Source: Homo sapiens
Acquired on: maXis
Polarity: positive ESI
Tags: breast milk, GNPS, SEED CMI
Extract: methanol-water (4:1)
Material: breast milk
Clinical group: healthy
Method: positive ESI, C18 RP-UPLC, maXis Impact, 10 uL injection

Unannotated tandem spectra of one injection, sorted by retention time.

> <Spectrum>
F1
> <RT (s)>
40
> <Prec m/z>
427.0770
143.001,1232
171.002,2002
185.011,992
195.020,1415
201.003,1011
203.021,1371
207.021,1048
213.009,1902
237.033,1415
261.029,6874
279.040,9999
280.042,1213
297.051,1459
321.051,1137

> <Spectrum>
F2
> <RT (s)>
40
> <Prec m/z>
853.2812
186.076,1008
204.087,1828
365.104,1384
366.138,1020
511.163,9999
512.170,1640
513.169,470

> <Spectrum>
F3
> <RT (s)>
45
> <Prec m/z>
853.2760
138.054,774
168.064,1958
204.088,2103
321.047,729
365.104,2727
366.139,1763
436.128,565
500.041,549
511.161,9999
512.165,2462
513.176,889
533.664,679
577.077,624
661.679,609

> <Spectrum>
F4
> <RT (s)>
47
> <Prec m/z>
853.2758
144.066,517
168.063,565
184.073,493
204.083,1556
365.103,2434
365.138,683
366.129,1110
483.107,588
511.166,9999
511.564,474
512.163,1181
513.165,640
628.949,507
759.978,531

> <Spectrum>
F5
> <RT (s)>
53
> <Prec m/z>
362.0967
99.081,3662
105.035,5209
131.019,4787
145.049,9999
152.018,3872
153.000,3908
173.027,4155
177.004,3838
182.034,6127
213.004,6796
261.036,4436
279.039,8695
281.071,9262
347.108,9999

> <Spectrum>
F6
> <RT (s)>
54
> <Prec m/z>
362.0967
85.028,5000
90.949,3874
124.996,3774
145.013,3940
145.049,4536
164.034,3840
201.010,5297
219.026,8407
246.009,5034
261.023,9999
272.076,3742
279.036,5263
281.067,4272
321.050,3940

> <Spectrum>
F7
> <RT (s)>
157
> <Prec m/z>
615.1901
204.055,438
301.072,1310
337.104,9999
338.108,1595

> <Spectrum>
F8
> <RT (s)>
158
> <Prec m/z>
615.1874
126.052,771
205.062,752
301.076,2125
337.102,9999
338.114,1694
380.448,608
388.989,569
482.048,713
483.971,634
490.971,792
504.953,765
537.066,589
538.000,667
554.202,654

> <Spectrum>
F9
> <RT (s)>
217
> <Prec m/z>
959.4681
183.149,2605
184.152,644
189.125,572
211.148,1949
286.176,9999
287.180,1726
385.241,661
781.129,415
831.128,507
858.903,639
859.405,448

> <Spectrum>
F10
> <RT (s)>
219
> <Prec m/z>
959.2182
183.147,2990
186.087,702
189.122,1575
211.143,2710
286.178,9999
287.180,1988
313.167,745
562.569,653
805.357,720
805.414,647
830.636,854
858.903,732
864.177,799
887.918,769

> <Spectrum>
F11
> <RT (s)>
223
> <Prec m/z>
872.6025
86.097,797
157.135,6625
158.131,850
183.148,4038
185.128,1119
189.123,1052
211.143,1910
227.071,821
244.095,1545
286.177,9999
458.213,730
585.374,878
680.820,821
784.916,739

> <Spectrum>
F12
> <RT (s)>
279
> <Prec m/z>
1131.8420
136.076,3942
183.148,4870
198.127,3447
211.146,6122
213.161,4375
226.119,5649
310.214,9999
354.176,7006
423.298,4126
426.236,4326
453.247,4162
552.312,5034
572.330,3493
862.474,4213

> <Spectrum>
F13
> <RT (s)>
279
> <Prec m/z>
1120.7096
183.149,8100
211.144,7875
226.118,9999
233.130,3803
261.119,3715
318.145,4975
367.229,4675
410.240,6181
453.242,4526
473.237,4624
480.314,4372
566.325,3969
776.460,3525
1037.548,4045

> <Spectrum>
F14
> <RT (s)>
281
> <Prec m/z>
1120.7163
136.076,2917
169.096,2964
183.151,4726
198.122,2898
211.144,4868
226.119,9999
268.166,4455
318.144,3200
367.232,6064
410.241,4453
453.252,4004
566.328,3288
578.295,3264
1038.058,4177

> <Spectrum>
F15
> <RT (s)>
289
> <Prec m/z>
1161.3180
183.151,4521
211.145,4074
226.118,9999
244.164,2320
268.162,2490
315.200,3391
318.148,2303
340.160,2688
410.239,5385
436.258,2619
465.218,2247
473.242,5434
619.827,3017
620.338,2235

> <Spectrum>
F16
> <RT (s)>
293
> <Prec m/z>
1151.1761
183.151,4274
211.142,3911
226.120,9999
244.164,3210
261.121,2217
324.230,1932
340.165,3215
367.234,2666
473.238,3759
578.292,3420
584.302,2549
584.803,3725
776.466,2077
889.547,2071

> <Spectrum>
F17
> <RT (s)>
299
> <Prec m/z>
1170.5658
183.146,3410
198.126,3213
211.142,4807
226.117,9999
257.120,2688
323.174,2491
327.163,2176
354.175,4274
436.249,6620
507.223,2176
598.297,2308
614.299,2406
640.370,2466
1060.626,2707

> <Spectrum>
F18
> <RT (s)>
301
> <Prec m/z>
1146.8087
183.148,4060
198.125,1968
211.146,3684
217.136,1838
226.117,9999
282.184,1792
323.172,2342
324.223,2142
354.176,1847
422.242,2076
436.255,3281
480.317,1980
624.371,2527
946.532,1813

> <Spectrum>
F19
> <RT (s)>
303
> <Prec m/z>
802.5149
110.073,2234
115.088,3144
183.148,7909
198.124,3293
211.143,5917
217.134,2192
226.118,9999
280.163,1617
323.170,1902
354.177,3796
436.254,2213
507.219,2622
598.303,2071
640.878,1725

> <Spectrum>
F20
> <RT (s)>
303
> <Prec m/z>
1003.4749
169.132,1548
183.148,4277
197.126,1676
198.122,2468
211.146,4023
226.119,9999
261.119,1659
323.173,2331
327.171,1526
354.176,2054
410.238,1384
436.253,1476
470.245,1384
624.372,2118

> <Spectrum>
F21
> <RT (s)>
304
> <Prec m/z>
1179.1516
86.098,1235
183.148,3896
211.145,2436
226.118,9999
227.116,1527
323.172,2406
327.170,1376
341.181,5331
342.185,1756
436.255,2668
440.250,1810
511.286,1827
624.365,2502
1059.617,2318

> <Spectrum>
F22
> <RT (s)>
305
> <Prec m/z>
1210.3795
159.088,1736
169.135,1603
183.148,4309
197.129,2829
226.120,9999
240.096,1442
323.174,1870
367.232,1977
410.237,1726
436.253,2272
453.243,2042
481.322,2154
511.290,1463
1060.613,1581

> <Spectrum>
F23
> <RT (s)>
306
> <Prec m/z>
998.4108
183.148,5722
198.125,2505
211.144,6498
217.134,2123
226.119,9999
226.156,2263
245.128,2003
257.128,2356
282.181,1866
323.170,2783
339.204,1844
354.175,5322
624.369,1822
729.405,1854

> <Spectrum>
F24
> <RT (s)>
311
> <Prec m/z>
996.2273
115.088,1976
183.149,4453
211.144,2529
226.118,9999
226.157,2108
268.129,4133
286.138,4155
323.170,2983
354.178,3562
381.214,3371
399.221,2683
436.253,2272
624.369,3962
697.369,2062

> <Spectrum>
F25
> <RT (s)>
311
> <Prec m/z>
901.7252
169.133,2081
183.149,6493
197.127,2456
203.122,4790
211.144,4929
217.139,2529
226.118,9999
233.127,2350
245.131,2558
323.174,2468
339.201,2345
354.176,3484
511.288,2563
624.367,2345

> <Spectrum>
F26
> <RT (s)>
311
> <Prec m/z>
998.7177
183.150,4416
198.125,2286
211.144,4489
226.118,9999
268.130,5043
286.139,2573
323.171,2671
327.166,2229
354.177,3823
381.212,2805
399.225,3418
436.254,3979
453.245,2320
624.367,3742

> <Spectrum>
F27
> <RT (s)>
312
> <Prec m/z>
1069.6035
101.072,2057
183.150,8124
198.125,3506
211.143,4597
226.119,9999
309.155,1817
323.171,3300
327.169,2088
354.174,2859
436.255,2932
507.217,1926
598.304,1948
640.365,2949
729.409,2035

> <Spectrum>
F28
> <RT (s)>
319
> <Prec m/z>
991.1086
183.149,3757
198.122,1603
211.145,4008
226.119,9999
227.120,2573
280.163,1658
327.161,2217
339.204,1837
354.177,1831
453.253,1826
511.278,1959
624.369,3545
697.364,2043
712.933,2004

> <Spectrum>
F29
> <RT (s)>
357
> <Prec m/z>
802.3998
110.072,746
152.068,987
184.165,651
220.035,3283
337.273,9999
338.276,2220
370.886,690
416.217,721
538.291,2409
556.308,8417
557.306,2163
568.309,734
611.842,639
766.415,677

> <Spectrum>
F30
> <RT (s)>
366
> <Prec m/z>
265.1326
95.088,205
97.967,174
110.975,226
115.023,178
150.978,169
210.897,181
211.101,1937
212.102,629
229.110,2192
230.145,176
247.121,4106
248.124,402
265.132,9999

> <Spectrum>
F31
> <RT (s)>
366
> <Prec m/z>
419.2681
211.099,1230
229.114,1749
247.121,6484
248.127,524
265.132,9999
266.138,514
283.145,1058

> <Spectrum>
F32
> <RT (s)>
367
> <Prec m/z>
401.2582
211.098,577
229.111,2353
247.123,4802
248.123,692
249.153,886
265.131,9999
266.138,961
283.141,1059

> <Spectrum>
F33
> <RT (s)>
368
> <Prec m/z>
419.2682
211.101,1182
229.111,1550
247.122,4172
248.125,491
265.132,9999
266.134,887
283.142,960

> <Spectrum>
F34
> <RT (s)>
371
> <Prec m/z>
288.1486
99.002,873
111.047,823
146.103,795
172.114,1022
190.963,1334
192.878,837
199.171,752
228.841,773
229.109,2023
230.115,901
247.122,5302
265.132,9999
273.054,781
283.150,1107

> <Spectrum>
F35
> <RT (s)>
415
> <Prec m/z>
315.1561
105.035,952
105.070,573
133.003,601
149.063,1327
150.065,518
185.025,518
239.132,2353
240.137,934
257.140,4253
269.076,670
275.151,9999
291.120,689
293.165,2885
311.178,804

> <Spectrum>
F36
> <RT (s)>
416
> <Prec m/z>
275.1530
84.960,114
100.083,142
109.063,152
150.030,150
165.011,172
172.018,119
188.054,120
189.078,199
205.085,124
233.109,160
239.130,2167
240.133,234
257.139,2430
275.152,9999

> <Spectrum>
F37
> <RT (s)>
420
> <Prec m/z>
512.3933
84.081,595
102.091,1515
255.231,5141
256.233,1586
272.257,862
309.138,1600
312.292,9999
313.290,3672
337.203,981
338.308,547
343.193,567
413.301,567
507.357,629
512.394,1557

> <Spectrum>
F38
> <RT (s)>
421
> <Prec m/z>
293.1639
239.131,1114
240.136,635
257.144,3166
275.153,9999
276.155,1737
277.160,566
293.163,2734

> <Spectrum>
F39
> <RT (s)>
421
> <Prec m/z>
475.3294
239.131,920
257.141,1409
275.153,9999
276.155,1136
277.148,591
293.163,3664
294.168,889
311.179,635

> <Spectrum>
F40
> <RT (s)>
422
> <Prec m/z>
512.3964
255.230,6537
256.231,1127
275.154,1147
291.120,887
293.161,1127
312.290,9999
313.206,847
313.296,1741
315.204,881
331.221,1094
337.206,920
341.193,867
506.360,1367
512.394,1540

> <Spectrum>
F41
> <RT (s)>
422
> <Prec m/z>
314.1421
105.036,854
141.000,861
149.058,2634
162.967,724
235.106,867
239.135,1494
257.141,2832
271.099,1650
273.115,770
275.153,9999
276.159,2251
291.126,2003
293.165,4689
294.166,1063

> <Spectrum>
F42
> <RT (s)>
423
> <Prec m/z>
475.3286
72.963,469
140.069,469
225.116,427
239.133,1202
240.129,411
247.166,450
257.144,2793
258.142,663
275.154,9999
276.159,1636
293.163,5859
294.164,1144
311.173,531
457.335,516

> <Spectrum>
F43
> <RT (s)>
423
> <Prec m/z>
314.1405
92.068,654
105.031,735
119.089,674
150.061,835
219.169,1168
239.133,770
245.145,775
257.143,2961
275.153,9999
276.156,715
277.160,640
293.163,3772
294.164,669
311.174,785

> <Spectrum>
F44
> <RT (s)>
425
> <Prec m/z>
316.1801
131.085,599
141.996,705
149.062,2359
160.961,687
213.130,718
225.044,637
239.131,1954
240.139,780
254.087,605
257.145,3078
271.896,662
275.152,9999
293.162,4699
294.163,1636

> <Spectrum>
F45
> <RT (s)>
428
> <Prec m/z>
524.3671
86.097,505
104.108,1857
125.001,752
184.073,9999
341.303,1429
506.358,897
524.368,1025

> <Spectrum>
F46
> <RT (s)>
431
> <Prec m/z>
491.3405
85.105,608
88.970,659
145.014,1161
149.007,677
265.149,796
267.164,615
269.114,615
283.158,8583
284.164,1173
287.073,702
301.168,9999
302.173,1518
303.180,1405
401.370,727

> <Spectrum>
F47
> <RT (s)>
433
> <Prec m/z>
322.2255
85.029,846
123.143,868
131.001,2193
149.011,5331
167.024,3156
185.034,1058
223.047,3012
267.163,3073
268.166,1158
285.176,2189
286.175,1319
301.171,947
303.184,9999
304.190,3156

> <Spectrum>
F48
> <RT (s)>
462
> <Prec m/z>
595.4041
317.179,7841
318.179,1096
335.189,9999
336.193,2101

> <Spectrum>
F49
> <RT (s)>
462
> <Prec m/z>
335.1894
140.984,716
142.999,1418
174.990,2292
178.980,877
179.020,687
185.010,1131
189.009,1080
201.009,545
203.015,796
317.179,5854
318.181,1183
331.136,771
333.158,635
335.190,9999

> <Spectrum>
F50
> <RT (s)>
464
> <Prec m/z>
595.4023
317.178,6689
318.184,1443
335.189,9999
336.193,1493
353.200,534

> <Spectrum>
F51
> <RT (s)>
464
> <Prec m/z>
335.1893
118.980,936
140.984,2719
146.990,1175
157.015,1981
167.000,2333
171.009,1083
187.032,1243
189.008,1317
209.009,1169
258.118,972
317.181,6757
318.184,2881
333.152,1514
335.187,9999

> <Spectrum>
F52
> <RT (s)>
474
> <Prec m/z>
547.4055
293.178,3298
294.186,434
311.190,9999
312.195,1435
313.197,519
329.201,8774
330.205,1950
331.225,578

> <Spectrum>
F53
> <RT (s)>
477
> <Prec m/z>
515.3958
112.029,2939
149.012,1413
167.021,1610
223.049,6669
231.144,7738
295.194,2488
313.208,3869
331.217,9999
332.223,1872
349.231,1473
350.258,8461
350.760,3220
387.242,5517
405.254,4074

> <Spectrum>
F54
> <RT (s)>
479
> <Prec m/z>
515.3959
131.000,1988
149.011,2259
167.023,4287
223.049,9672
231.143,6513
295.197,3750
313.205,3471
313.275,2247
331.216,9999
349.229,2798
350.257,8383
350.763,4033
387.240,5341
405.254,3833

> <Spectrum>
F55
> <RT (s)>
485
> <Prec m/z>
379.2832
159.013,965
170.992,1493
174.993,1000
183.028,781
185.012,2130
189.006,1699
192.006,890
194.041,795
199.026,1158
203.021,842
225.044,1459
336.166,1178
337.205,918
379.280,9999

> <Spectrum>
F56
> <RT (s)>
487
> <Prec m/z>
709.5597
184.073,574
353.267,3525
354.270,720
379.283,9999
380.286,1921

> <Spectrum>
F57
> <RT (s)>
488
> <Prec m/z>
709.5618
184.072,868
353.266,3840
354.269,1087
379.282,9999
380.286,1775

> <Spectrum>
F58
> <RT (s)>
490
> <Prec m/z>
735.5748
184.074,3432
379.282,9999
380.285,1983

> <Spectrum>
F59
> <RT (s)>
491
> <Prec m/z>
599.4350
319.195,3061
319.235,502
320.197,617
337.206,9999
338.209,1714
355.216,2167

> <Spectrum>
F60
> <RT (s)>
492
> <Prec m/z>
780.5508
146.982,9999
184.074,8134
185.081,1396
365.099,1147
413.223,1119
575.502,2033
597.483,8412
598.487,4526
598.557,1938
599.489,1136
721.473,5502
722.478,3347
722.543,1750
780.548,7358
